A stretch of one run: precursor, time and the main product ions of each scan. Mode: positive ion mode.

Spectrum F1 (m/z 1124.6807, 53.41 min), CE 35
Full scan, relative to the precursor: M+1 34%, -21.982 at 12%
1066.5565 (100), 1065.5856 (40), 1106.6272 (22), 1105.7120 (12), 995.5581 (9), 1067.5936 (6), 1038.6069 (5)

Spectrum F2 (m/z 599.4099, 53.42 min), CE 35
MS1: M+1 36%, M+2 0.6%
221.1215 (100), 581.4315 (95), 419.2838 (41), 391.3016 (39), 299.2056 (30), 431.3075 (28), 543.2890 (26), 541.3162 (24), 413.2746 (19), 387.3527 (19), 365.3232 (17), 287.2318 (17), 247.2689 (15), 223.2019 (14), 251.2764 (14), 203.1765 (14), 377.2800 (13), 273.1049 (13)

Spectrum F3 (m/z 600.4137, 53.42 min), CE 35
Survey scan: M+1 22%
221.1716 (100), 581.3768 (95), 419.3367 (62), 582.4388 (51), 391.1484 (44), 431.2667 (33), 543.3174 (30), 299.2280 (28), 387.2183 (27), 413.2193 (22), 420.3660 (22), 287.2263 (22), 365.2980 (20), 207.2497 (20), 247.2187 (20), 375.1891 (20), 377.3000 (19), 251.3138 (18)

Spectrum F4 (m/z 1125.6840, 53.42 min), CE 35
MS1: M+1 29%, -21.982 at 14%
1067.5497 (100), 1066.4729 (52), 1107.6150 (26), 1106.5693 (9), 996.5515 (7), 1039.6340 (6), 995.7725 (5)

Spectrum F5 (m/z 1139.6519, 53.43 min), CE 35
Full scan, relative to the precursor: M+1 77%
1081.4865 (100), 1121.4994 (39), 1082.5645 (9), 1010.4353 (5), 1053.5354 (5)

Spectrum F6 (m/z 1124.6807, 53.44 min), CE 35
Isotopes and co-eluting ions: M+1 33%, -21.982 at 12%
1066.5850 (100), 1065.5647 (31), 1106.5802 (25), 995.5581 (9), 1105.6863 (8), 1038.5417 (7), 1067.6960 (6), 864.3948 (4)

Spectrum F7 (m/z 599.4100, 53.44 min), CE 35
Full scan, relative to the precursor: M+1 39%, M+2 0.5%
221.2701 (100), 581.3931 (96), 419.3117 (59), 391.3121 (48), 543.3084 (41), 431.2330 (37), 387.3710 (31), 299.2327 (30), 413.3584 (29), 209.2226 (27), 365.2492 (26), 507.2307 (25), 287.3003 (20), 207.2468 (19), 313.1510 (19), 223.2129 (18), 197.2096 (18), 275.2523 (17)

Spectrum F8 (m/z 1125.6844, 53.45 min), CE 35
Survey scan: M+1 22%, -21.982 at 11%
1067.5679 (100), 1066.4884 (43), 1107.6053 (29), 1106.6777 (10), 996.5281 (7), 1039.5591 (6), 1068.5964 (5), 995.6268 (4)

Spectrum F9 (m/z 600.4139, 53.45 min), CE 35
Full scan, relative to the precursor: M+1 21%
221.0352 (100), 581.3184 (94), 582.3831 (86), 419.1942 (62), 420.4012 (35), 431.3954 (32), 207.2461 (31), 543.3192 (30), 391.3118 (29), 222.1810 (29), 392.3300 (26), 181.2123 (24), 544.3320 (24), 299.3692 (24), 209.1860 (23), 387.2939 (23), 413.2715 (21), 375.3525 (21)

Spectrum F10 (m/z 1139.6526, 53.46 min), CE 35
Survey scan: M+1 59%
1081.5042 (100), 1121.4812 (35), 1082.6129 (7), 1010.4885 (6), 1053.5033 (5)

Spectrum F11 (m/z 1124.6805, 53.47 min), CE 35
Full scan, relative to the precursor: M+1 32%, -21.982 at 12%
1066.5463 (100), 1065.5355 (88), 1106.5752 (25), 1105.5945 (20), 994.4905 (9), 995.5455 (8), 1038.6453 (6), 1037.5319 (5)

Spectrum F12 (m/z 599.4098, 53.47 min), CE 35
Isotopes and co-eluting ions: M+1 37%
581.4271 (100), 221.2270 (95), 419.3373 (87), 391.3271 (61), 543.3139 (61), 507.2508 (47), 431.3087 (36), 299.1671 (35), 197.0451 (30), 209.2029 (25), 247.1356 (24), 413.4275 (24), 313.2152 (23), 275.2029 (23), 387.1611 (23), 203.2353 (22), 207.1633 (22), 557.3491 (20)

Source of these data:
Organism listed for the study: Spinacia oleracea
Acquired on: LTQ-FT (Thermo Fisher Scientific)
Run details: treatment: UV cut film; tissue: leaf; organism: Spinacia oleracea
Repository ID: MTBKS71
